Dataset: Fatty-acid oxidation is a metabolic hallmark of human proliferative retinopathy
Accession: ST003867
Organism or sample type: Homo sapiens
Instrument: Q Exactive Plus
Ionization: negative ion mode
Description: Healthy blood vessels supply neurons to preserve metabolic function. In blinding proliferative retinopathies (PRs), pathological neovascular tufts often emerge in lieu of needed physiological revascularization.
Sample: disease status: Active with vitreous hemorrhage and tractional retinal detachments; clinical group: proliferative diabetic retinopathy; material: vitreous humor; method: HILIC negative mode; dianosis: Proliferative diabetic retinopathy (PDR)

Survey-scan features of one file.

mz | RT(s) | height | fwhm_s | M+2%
504.056 | 229 | 1.6e5 | 4 | -
463.013 | 229 | 1.3e5 | 3 | -
267.046 | 230 | 2.2e5 | 4 | -
118.969 | 230 | 5.4e5 | 2 | -
212.064 | 230 | 3.1e5 | 3 | -
197.043 | 230 | 1.7e5 | 4 | -
450.323 | 230 | 1.4e5 | 8 | -
130.051 | 231 | 4.3e5 | 7 | -
508.317 | 231 | 1.9e5 | 2 | -
581.044 | 231 | 4.6e5 | 3 | -
537.343 | 231 | 4.2e5 | 17 | -
499.328 | 231 | 3.0e5 | 3 | -
117.056 | 231 | 2.7e5 | 3 | -
493.318 | 231 | 1.9e5 | 2 | -
400.072 | 231 | 1.7e5 | 3 | -
485.025 | 231 | 1.4e5 | 3 | -
78.919 | 231 | 1.7e6 | 9 | -
105.039 | 231 | 2.9e5 | 4 | -
162.920 | 231 | 2.5e5 | 4 | -
500.043 | 231 | 1.6e5 | 1 | -
268.042 | 231 | 6.6e5 | 3 | -
514.051 | 231 | 3.8e5 | 2 | -
290.024 | 231 | 2.1e5 | 3 | -
350.045 | 232 | 5.3e5 | 4 | -
432.048 | 232 | 4.8e5 | 3 | -
439.019 | 232 | 3.4e5 | 3 | -
372.027 | 232 | 1.7e5 | 2 | -
499.040 | 232 | 8.7e5 | 4 | -
208.020 | 232 | 2.2e5 | 2 | -
663.048 | 232 | 1.9e5 | 4 | -
521.022 | 232 | 1.9e5 | 2 | -
357.016 | 232 | 5.1e5 | 4 | -
293.023 | 232 | 2.3e5 | 2 | -
321.018 | 232 | 1.5e5 | 3 | -
444.985 | 232 | 7.8e5 | 4 | 43
447.048 | 232 | 3.4e5 | 2 | -
608.991 | 232 | 2.9e5 | 3 | -
529.050 | 232 | 2.0e5 | 2 | -
214.079 | 232 | 1.7e5 | 4 | -
172.023 | 232 | 1.5e5 | 3 | -
178.088 | 232 | 1.4e5 | 4 | -
365.044 | 233 | 5.7e5 | 3 | -
192.931 | 233 | 4.3e5 | 2 | -
212.064 | 233 | 3.2e5 | 3 | -
402.975 | 233 | 2.4e5 | 2 | -
158.912 | 233 | 2.2e5 | 3 | -
484.977 | 233 | 1.7e5 | 4 | -
475.284 | 233 | 1.7e5 | 2 | -
250.108 | 233 | 1.4e5 | 4 | -
94.925 | 233 | 1.6e6 | 1 | -
362.982 | 233 | 1.6e6 | 4 | -
275.012 | 233 | 6.4e5 | 4 | -
282.976 | 233 | 5.8e5 | 5 | -
364.979 | 233 | 5.2e5 | 4 | -
320.971 | 233 | 4.6e5 | 4 | -
190.933 | 233 | 4.4e5 | 3 | -
193.009 | 233 | 3.6e5 | 5 | -
503.279 | 233 | 2.5e5 | 3 | -
501.299 | 233 | 2.1e5 | 4 | -
100.497 | 233 | 1.5e5 | 4 | -
211.020 | 233 | 3.8e5 | 3 | -
117.976 | 233 | 3.8e5 | 2 | -
332.972 | 233 | 1.8e5 | 2 | -
157.012 | 233 | 1.2e6 | 4 | -
161.994 | 233 | 1.1e6 | 4 | -
310.989 | 233 | 5.9e5 | 4 | -
392.993 | 233 | 5.9e5 | 3 | -
526.988 | 233 | 4.1e5 | 3 | -
395.055 | 233 | 2.5e5 | 1 | -
557.000 | 233 | 2.0e5 | 1 | -
164.464 | 233 | 1.6e5 | 2 | -
152.033 | 233 | 1.6e5 | 2 | -
215.054 | 234 | 1.2e6 | 5 | -
143.032 | 234 | 1.1e6 | 3 | -
283.041 | 234 | 7.9e5 | 3 | -
266.076 | 234 | 4.8e5 | 6 | -
169.990 | 234 | 3.5e5 | 2 | -
256.532 | 234 | 3.2e5 | 3 | -
254.034 | 234 | 2.3e5 | 4 | -
111.006 | 234 | 1.9e5 | 2 | -
394.990 | 234 | 1.8e5 | 3 | -
242.065 | 234 | 1.7e5 | 2 | -
104.352 | 234 | 1.4e5 | 2 | -
539.324 | 234 | 1.4e5 | 2 | -
555.356 | 234 | 1.2e6 | 2 | -
529.338 | 234 | 8.3e5 | 2 | -
129.017 | 234 | 6.6e5 | 3 | -
100.934 | 234 | 2.5e5 | 4 | -
583.350 | 234 | 2.5e5 | 1 | -
540.307 | 234 | 2.5e5 | 1 | -
329.128 | 234 | 2.2e5 | 1 | -
538.327 | 234 | 2.0e5 | 2 | -
554.324 | 234 | 1.9e5 | 2 | -
597.366 | 234 | 1.7e5 | 1 | -
536.312 | 234 | 1.7e5 | 2 | -
569.335 | 234 | 1.6e5 | 2 | -
558.367 | 234 | 1.5e5 | 2 | -
313.052 | 234 | 8.6e5 | 2 | -
524.312 | 234 | 7.1e5 | 2 | -
338.938 | 234 | 6.8e5 | 3 | -
